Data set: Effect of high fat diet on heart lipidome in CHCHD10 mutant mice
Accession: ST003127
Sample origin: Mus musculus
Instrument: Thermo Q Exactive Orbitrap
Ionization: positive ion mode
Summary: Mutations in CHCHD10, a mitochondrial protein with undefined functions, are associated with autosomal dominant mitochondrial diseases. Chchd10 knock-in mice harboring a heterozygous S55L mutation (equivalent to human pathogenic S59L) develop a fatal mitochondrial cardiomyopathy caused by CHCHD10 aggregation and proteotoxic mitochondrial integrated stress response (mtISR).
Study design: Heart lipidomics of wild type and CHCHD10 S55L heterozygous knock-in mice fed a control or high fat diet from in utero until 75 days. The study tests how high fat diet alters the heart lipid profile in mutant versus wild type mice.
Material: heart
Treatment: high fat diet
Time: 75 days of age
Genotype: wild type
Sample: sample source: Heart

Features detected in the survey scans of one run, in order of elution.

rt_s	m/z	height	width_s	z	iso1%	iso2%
920	891.5324	7.9e5	14	-	-	-
920	937.6769	7.7e5	15	1	78	-
920	410.7608	6.3e5	7	-	-	-
920	784.5132	5.8e5	13	-	-	-
920	991.4859	4.2e5	19	-	-	-
920	941.5355	4.1e5	9	-	-	-
920	885.5012	4.1e5	13	-	-	-
920	640.5857	3.8e5	9	-	-	-
921	791.5746	1.2e6	27	-	-	-
921	786.5290	1.0e6	13	1	45	-
921	866.5216	8.1e5	14	1	50	-
921	1195.3310	7.1e5	8	2	186	-
921	924.5043	5.7e5	14	-	-	-
921	882.4909	5.3e5	12	-	-	-
921	719.5402	3.7e5	19	-	-	-
923	782.6861	1.4e6	16	-	-	-
923	826.5970	7.9e5	28	1	54	-
923	1184.3393	6.4e5	10	2	114	-
923	875.6349	5.9e5	7	-	-	-
923	851.5513	5.3e5	14	-	-	-
923	863.5571	4.5e5	21	-	-	-
924	852.5568	6.4e6	14	1	49	-
924	569.5410	1.1e6	12	-	-	-
924	873.5376	1.1e6	14	-	-	-
924	823.5326	9.9e5	14	1	33	-
924	840.6224	9.7e5	22	-	-	-
924	846.5986	9.7e5	9	-	-	-
924	787.5801	7.9e5	12	-	-	-
924	801.5391	6.9e5	9	-	-	-
924	906.5079	4.1e5	16	-	-	-
925	762.5066	3.1e6	13	1	59	-
925	868.5315	1.0e6	15	1	70	-
925	874.5380	1.0e6	17	1	48	-
925	844.5813	6.1e5	17	-	-	-
925	776.5611	3.4e5	6	-	-	-
925	836.6160	3.2e5	13	-	-	-
925	842.6227	3.0e5	15	-	-	-
926	879.5784	1.1e6	10	-	-	-
926	760.5612	5.5e5	14	-	-	-
926	884.5329	5.0e5	12	-	-	-
927	861.5448	9.5e5	16	-	-	-
927	688.4897	5.0e5	10	1	26	-
928	372.3182	9.7e5	99	-	-	-
928	715.5751	6.1e5	16	-	-	-
931	838.5334	6.4e5	9	-	-	-
931	337.2731	3.6e5	12	1	19	-
931	760.5878	3.5e5	8	-	-	-
932	792.5768	2.7e6	12	1	40	-
932	724.6301	5.3e5	12	1	54	-
933	719.5687	6.9e6	13	1	46	13
933	785.4693	2.4e6	12	1	52	20
933	576.4663	1.5e6	20	-	-	-
933	718.5372	6.5e5	29	-	-	-
933	705.5236	4.8e5	12	-	-	-
933	807.4551	3.2e5	13	-	-	-
933	313.2733	3.1e5	15	-	-	-
934	720.4955	2.7e6	12	1	42	11
934	791.4791	1.9e6	12	1	45	15
934	553.3890	1.6e6	19	1	33	-
934	887.5613	9.9e5	13	1	44	-
934	632.5278	9.7e5	19	1	43	-
934	742.4766	5.1e5	10	1	39	-
934	848.6408	5.1e5	9	1	52	-
934	575.4444	4.1e5	20	1	27	-
934	1024.6761	3.6e5	10	1	73	-
934	1189.6860	3.2e5	11	1	110	-
934	876.4564	3.1e5	8	-	-	-
935	904.5887	2.1e6	13	1	56	16
935	627.5340	1.8e6	13	1	50	9
935	909.5453	1.2e6	11	1	53	-
935	1167.7028	1.2e6	15	1	73	42
935	618.5113	6.6e5	20	-	-	-
935	797.5806	6.2e5	16	-	-	-
935	1046.6590	6.1e5	12	1	69	32
935	569.3632	6.0e5	17	-	-	-
936	564.4285	1.2e6	19	1	33	-
936	1197.7458	1.1e6	14	1	37	-
936	895.5301	6.6e5	12	1	62	-
936	577.4689	5.7e5	17	1	21	-
936	592.4603	5.5e5	15	1	33	-
938	613.5187	1.3e6	12	1	39	-
938	569.3842	3.7e5	14	1	41	-
938	817.4966	3.6e5	6	-	-	-
939	795.5156	1.8e6	15	1	48	-
939	890.5739	1.4e6	12	1	49	-
939	773.5325	9.7e5	15	1	47	-
939	750.5036	7.1e5	14	1	46	28
940	788.5575	5.2e6	13	1	48	-
940	601.5185	3.9e6	22	1	43	10
940	790.5670	3.3e6	36	1	44	-
940	836.5155	1.0e6	11	1	55	-
941	814.5367	6.0e6	13	1	53	-
941	816.5886	5.0e6	12	1	52	18
941	728.6040	7.2e5	16	1	49	-
941	852.4943	3.8e5	9	1	60	-
941	710.5924	3.6e5	13	-	-	-
942	1181.7508	5.0e6	13	1	63	28
942	714.5068	1.5e6	17	-	-	-
942	429.3721	6.5e5	22	1	36	-
942	777.6116	5.9e5	8	1	51	-
942	890.6517	4.1e5	9	1	45	-
942	1163.7408	3.9e5	11	1	72	37
943	802.4772	3.2e6	10	1	58	17
943	822.5993	2.1e6	14	1	52	14
943	808.4861	1.3e6	10	1	47	-
943	799.5175	7.5e5	12	-	-	-
943	800.5214	6.9e5	12	1	43	-
943	810.5311	5.3e5	14	-	-	-
943	548.5397	3.3e5	13	1	49	-
943	865.6399	3.1e5	10	-	-	-
945	623.5028	1.0e6	14	1	50	-
946	740.5585	2.1e6	10	1	55	13
946	880.5815	1.6e6	13	1	52	-
947	778.5373	5.8e6	14	1	39	-
947	777.5353	5.6e6	13	-	-	-
947	754.5502	2.2e6	14	-	-	-
947	820.5842	2.1e6	14	-	-	-
947	794.5116	1.1e6	12	-	-	-
947	750.5629	9.6e5	10	1	43	-
947	892.5717	6.5e5	10	1	48	-
947	896.5587	4.5e5	8	-	-	-
947	828.4925	4.0e5	6	-	-	-
948	826.5958	1.2e6	12	1	64	-
948	797.5282	8.6e5	9	1	62	-
948	793.5081	7.7e5	12	-	-	-
948	801.5815	4.8e5	7	-	-	-
948	714.5425	4.6e5	9	1	60	-
949	870.5382	5.5e6	8	1	51	17
949	339.2890	1.5e6	12	1	23	-
949	890.6348	5.8e5	6	-	-	-
949	778.5665	3.6e5	5	-	-	-
950	832.5008	2.7e6	8	-	-	-
950	812.5162	2.3e6	8	-	-	-
950	766.5715	1.8e6	9	-	-	-
950	939.5434	1.3e6	7	1	49	-
950	821.5875	1.2e6	13	-	-	-
950	775.5451	8.1e5	9	-	-	-
950	834.5058	7.7e5	5	-	-	-
950	922.5490	5.4e5	6	-	-	-
950	926.5712	5.1e5	6	-	-	-
952	776.5581	3.7e6	10	-	-	-
952	832.6666	2.9e6	7	-	-	-
952	836.5967	2.4e6	10	-	-	-
952	738.5030	1.5e6	9	-	-	-
952	734.5764	9.2e5	7	1	31	-
952	800.5796	7.0e5	10	-	-	-
952	840.5879	5.6e5	5	-	-	-
953	776.5222	4.2e6	15	-	-	-
953	913.5242	1.5e6	5	-	-	-
954	896.5341	1.1e6	5	-	-	-
955	445.1196	6.5e6	13	1	35	21
957	462.1458	4.7e6	15	1	47	32
957	818.0545	2.3e6	13	-	-	-
957	429.0885	1.6e6	9	-	-	-
959	703.5712	2.0e6	11	-	-	-
959	825.5376	1.9e6	11	-	-	-
961	790.5717	4.3e6	20	-	-	-
963	806.4449	6.9e6	16	1	50	-
963	601.5193	2.8e6	15	1	54	-
964	772.5773	2.4e6	13	-	-	-
964	627.5343	1.7e6	12	-	-	-
965	742.5611	7.2e6	10	1	43	-
965	791.5757	2.7e6	18	-	-	-
967	814.5361	2.5e6	9	-	-	-
968	569.5412	2.7e6	7	-	-	-
968	816.5895	1.7e6	7	-	-	-
969	904.5877	1.1e6	17	-	-	-
970	911.5608	6.5e6	12	1	55	23
970	815.5373	9.7e5	9	-	-	-
971	764.5566	2.9e6	14	1	54	-
971	716.5591	1.1e6	6	-	-	-
971	842.0620	9.4e5	8	-	-	-
971	532.4106	6.6e5	14	-	-	-
972	757.5547	4.1e6	18	-	-	-
972	831.5621	2.1e6	18	-	-	-
972	846.5313	2.0e6	18	-	-	-
972	776.5828	1.0e6	6	-	-	-
972	480.5493	6.8e5	10	-	-	-
973	762.5013	3.5e6	14	1	45	-
973	802.5944	1.2e6	9	1	55	-
973	935.5545	7.1e5	6	-	-	-
975	933.5442	3.0e6	12	-	-	-
975	531.4078	1.7e6	23	-	-	-
975	786.5051	5.1e5	8	-	-	-
975	778.4777	4.8e5	6	-	-	-
976	794.5091	4.9e6	9	1	42	14
976	870.5368	3.8e6	13	1	57	27
976	841.5572	2.0e6	10	1	52	-
976	714.5077	1.4e6	9	1	33	-
976	922.5815	1.3e6	10	1	69	-
976	864.6195	8.5e5	14	1	38	-
976	939.5410	7.5e5	7	-	-	-
977	884.6118	1.9e6	10	1	54	-
977	913.5267	1.9e6	8	1	47	-
977	778.5376	8.5e5	10	-	-	-
977	718.5358	8.4e5	9	-	-	-
977	812.5143	7.0e5	6	-	-	-
977	717.5620	6.6e5	12	-	-	-
977	810.4784	5.0e5	7	-	-	-
978	778.5743	3.4e6	12	1	62	-
978	905.5900	4.7e5	5	-	-	-
979	792.5896	5.7e6	12	1	45	-
979	728.5181	5.6e6	9	1	41	14
979	388.3417	7.2e5	10	-	-	-
980	744.4934	1.3e6	8	1	43	-
980	862.6207	5.6e5	7	-	-	-
982	522.5973	1.4e6	14	-	-	-
982	880.5808	1.2e6	10	-	-	-
982	804.5902	1.1e6	13	-	-	-
982	1128.8379	9.7e5	5	-	-	-
982	777.0556	8.4e5	7	-	-	-
982	523.5996	8.2e5	8	-	-	-
982	818.5651	5.5e5	10	-	-	-
982	810.5343	5.2e5	6	-	-	-
983	726.0581	8.3e5	5	-	-	-
983	722.5463	6.5e5	5	2	86	-
983	685.5648	5.1e5	7	-	-	-
983	706.4848	4.8e5	7	-	-	-
984	816.5497	1.4e6	10	-	-	-
984	391.2841	6.6e5	20	1	32	-
985	796.5834	3.0e6	13	1	49	-
985	880.5069	9.0e5	6	-	-	-
985	704.4950	8.0e5	8	-	-	-
985	881.5846	7.3e5	9	-	-	-
985	551.5031	6.1e5	7	-	-	-
985	722.5107	5.8e5	10	-	-	-
986	794.5671	5.9e6	14	1	54	-
986	752.5211	1.8e6	12	-	-	-
986	754.5338	1.3e6	9	-	-	-
986	818.6052	1.2e6	8	1	61	-
987	874.4937	2.0e6	9	1	58	-
987	372.3185	9.8e5	24	-	-	-
987	824.6152	6.3e5	12	-	-	-
987	740.5567	6.2e5	14	1	62	-
990	746.5121	3.9e6	13	1	35	-
990	760.6255	2.1e6	7	1	47	-
990	752.5570	2.0e6	9	1	46	-
991	766.5732	4.7e6	12	1	50	-
992	937.6639	1.5e6	7	-	-	-
993	820.5219	5.9e6	9	1	54	-
993	577.5180	3.1e6	10	1	37	-
993	784.5133	2.0e6	8	-	-	-
995	793.5548	2.1e6	13	-	-	-
995	783.1486	1.4e6	9	-	-	-
998	850.5584	1.9e6	8	-	-	-
1001	830.5656	6.2e6	15	1	57	-
1002	988.6809	3.1e6	6	1	21	-
1002	583.3234	2.5e6	7	-	-	-
1003	809.5234	5.2e6	13	-	-	-
1003	341.3045	3.3e6	13	-	-	-
1003	391.2836	4.8e5	9	-	-	-
1005	645.5441	2.9e6	8	1	35	-
1005	880.5896	1.9e6	7	-	-	-
1005	623.4781	1.7e6	11	-	-	-
1005	768.5890	1.6e6	10	-	-	-
1005	628.5096	1.2e6	10	-	-	-
1006	734.5101	2.4e6	8	-	-	-
1006	603.2926	1.8e6	7	-	-	-
1007	913.5796	5.8e6	10	1	44	-
1007	865.6415	3.1e6	8	-	-	-
1007	925.5145	1.7e6	10	-	-	-
1007	802.4735	7.3e5	10	-	-	-
1008	813.5987	2.0e6	11	-	-	-
1009	764.6148	2.1e6	7	-	-	-
1009	876.5714	1.7e6	6	-	-	-
1009	884.6160	1.7e6	9	-	-	-
1009	898.5792	1.5e6	7	-	-	-
1009	861.6194	1.5e6	5	-	-	-
1009	742.5755	1.4e6	8	-	-	-
1009	933.6232	1.3e6	9	-	-	-
1010	624.4823	1.2e6	8	-	-	-
1013	892.6604	1.4e6	10	-	-	-
1017	774.5443	2.9e6	10	-	-	-
1017	891.6536	1.5e6	10	-	-	-
1018	796.5249	3.7e6	13	-	-	-
1021	769.5646	2.4e6	10	-	-	-
1022	551.5026	2.6e6	10	-	-	-
1023	722.5122	2.0e6	11	-	-	-
1023	789.6003	1.6e6	9	-	-	-
1024	885.5472	1.8e6	8	-	-	-
1024	339.2892	1.6e6	7	-	-	-
1025	815.5502	2.7e6	11	-	-	-
1029	846.5984	3.4e6	11	1	58	-
1029	700.2327	1.6e6	8	-	-	-
1030	771.5142	3.9e6	13	1	54	-
1030	701.2340	1.3e6	7	-	-	-
1030	907.5932	1.0e6	7	-	-	-
1031	826.5599	2.9e6	17	-	-	-
1032	822.5419	3.7e6	9	1	44	-
1033	804.5497	2.0e6	10	1	53	-
1033	725.5318	1.5e6	5	-	-	-
1033	799.5472	1.2e6	8	-	-	-
1033	532.4101	3.8e5	7	-	-	-
1034	727.5733	1.2e6	6	-	-	-
1036	856.5835	2.0e6	7	-	-	-
1036	834.5184	1.0e6	7	-	-	-
1037	762.5045	7.2e6	9	1	45	-
1037	820.5476	6.0e6	11	1	52	-
1037	814.5692	3.2e6	8	1	66	-
1037	724.5287	2.3e6	13	-	-	-
1037	690.5075	1.9e6	7	-	-	-
1037	841.6406	1.3e6	7	-	-	-
1037	710.5122	1.2e6	7	-	-	-
1038	599.5038	6.0e6	9	1	47	8
1038	778.5345	2.9e6	13	-	-	-
1038	774.5428	8.6e5	9	-	-	-
1039	846.5420	2.7e6	13	-	-	-
1041	861.6206	5.3e6	28	1	37	-
1042	809.4852	2.3e6	9	-	-	-
1044	690.5422	2.1e6	11	-	-	-
1044	779.5403	1.8e6	13	-	-	-
1046	749.6151	5.3e6	9	1	39	-
1046	788.5162	5.3e6	10	1	70	-
1046	930.6044	4.2e6	11	1	54	-
1046	784.6806	2.5e6	11	-	-	-
1047	653.5497	3.2e6	11	1	47	-
1047	867.6546	2.7e6	11	1	39	-
1047	784.4870	2.1e6	10	-	-	-
1047	804.4935	1.7e6	11	-	-	-
1047	856.5827	1.6e6	6	1	52	-
1047	850.5573	1.6e6	14	-	-	-
1047	744.5552	1.4e6	9	-	-	-
1048	766.4998	3.3e6	11	-	-	-
1048	912.5632	1.7e6	9	-	-	-
1048	625.4941	1.4e6	15	-	-	-
1048	821.5849	1.2e6	13	-	-	-
1048	846.5963	9.5e5	8	-	-	-
1049	651.5332	1.7e6	9	-	-	-
1050	775.5935	1.9e6	17	1	38	-
1050	391.2838	9.9e5	28	-	-	-
1052	911.5619	3.1e6	9	-	-	-
1053	605.5403	3.5e6	21	-	-	-
1053	814.6112	1.1e6	10	-	-	-
1053	798.5306	1.1e6	6	-	-	-
1053	337.2729	3.1e5	7	-	-	-
1054	804.5875	7.1e6	13	1	52	-
1054	738.6206	1.5e6	6	-	-	-
1054	372.3184	9.5e5	36	-	-	-
1054	762.5428	8.1e5	9	-	-	-
1055	738.5048	3.0e6	9	1	47	-
1055	757.6375	1.6e6	5	-	-	-
1055	918.6864	1.4e6	6	-	-	-
1055	576.5705	1.1e6	7	-	-	-
1055	842.5679	8.3e5	16	-	-	-
1055	652.5379	6.5e5	9	-	-	-
1056	774.5904	5.0e6	11	-	-	-
1056	733.5564	1.8e6	10	-	-	-
1056	1191.7707	1.0e6	9	-	-	-
1056	642.5530	8.3e5	7	-	-	-
1056	772.5469	4.9e5	10	-	-	-
1056	532.4107	3.8e5	5	-	-	-
1059	692.5585	5.9e6	11	1	52	-
1059	575.5037	4.2e6	10	1	37	-
1059	586.4376	9.2e5	7	-	-	-
1059	429.3729	4.5e5	10	-	-	-
1059	863.6231	4.0e5	8	-	-	-
1059	844.6179	4.0e5	7	-	-	-
1060	743.6049	6.2e6	10	1	47	-
1060	748.5795	5.8e6	22	-	-	-
1060	818.5679	2.3e6	16	1	46	-
1060	531.4072	1.8e6	28	-	-	-
1060	848.6145	1.2e6	11	-	-	-
1060	509.2858	1.0e6	13	-	-	-
1061	749.4737	2.8e6	10	-	-	-
1061	364.2605	2.0e6	10	-	-	-
1061	860.5423	1.5e6	11	-	-	-
1062	849.6479	4.7e6	10	1	54	-
1062	786.4815	3.6e6	13	1	52	21
1062	526.2928	2.7e6	11	1	45	-
1062	886.6300	2.1e6	18	1	57	-
1062	653.5497	1.9e6	11	-	-	-
1062	730.5161	1.3e6	10	-	-	-
1062	843.6575	8.9e5	9	-	-	-
1063	385.2734	4.0e6	10	1	31	-
1063	508.2820	3.7e6	11	-	-	-
1063	749.5864	2.5e6	11	-	-	-
1063	518.4931	2.4e6	10	1	43	-
1063	536.5037	2.2e6	8	1	19	-
1064	601.5189	4.0e6	11	1	39	-
1064	772.5144	2.6e6	14	-	-	-
1064	747.6015	1.7e6	10	-	-	-
1064	532.4116	7.4e5	7	-	-	-
1065	804.5521	2.9e6	11	1	50	-
1065	654.5526	9.7e5	7	-	-	-
1065	724.5284	8.5e5	6	-	-	-
1067	633.5233	4.0e6	10	1	46	-
1067	920.6000	2.9e6	9	-	-	-
1067	805.6429	1.3e6	8	-	-	-
1068	718.5728	6.0e6	13	1	36	-
1068	875.6605	1.9e6	8	1	69	-
1068	390.2764	9.5e5	5	-	-	-
1068	388.3419	7.8e5	6	-	-	-
1069	812.5016	1.9e6	7	1	53	-
1070	954.6077	2.5e6	8	1	51	-
1071	764.5531	1.5e6	6	-	-	-
1072	833.5886	2.8e6	10	-	-	-
1073	591.5334	2.8e6	11	-	-	-
1076	655.5662	6.7e6	10	1	40	-
1076	592.5381	1.9e6	8	-	-	-
1077	770.5583	2.6e6	17	-	-	-
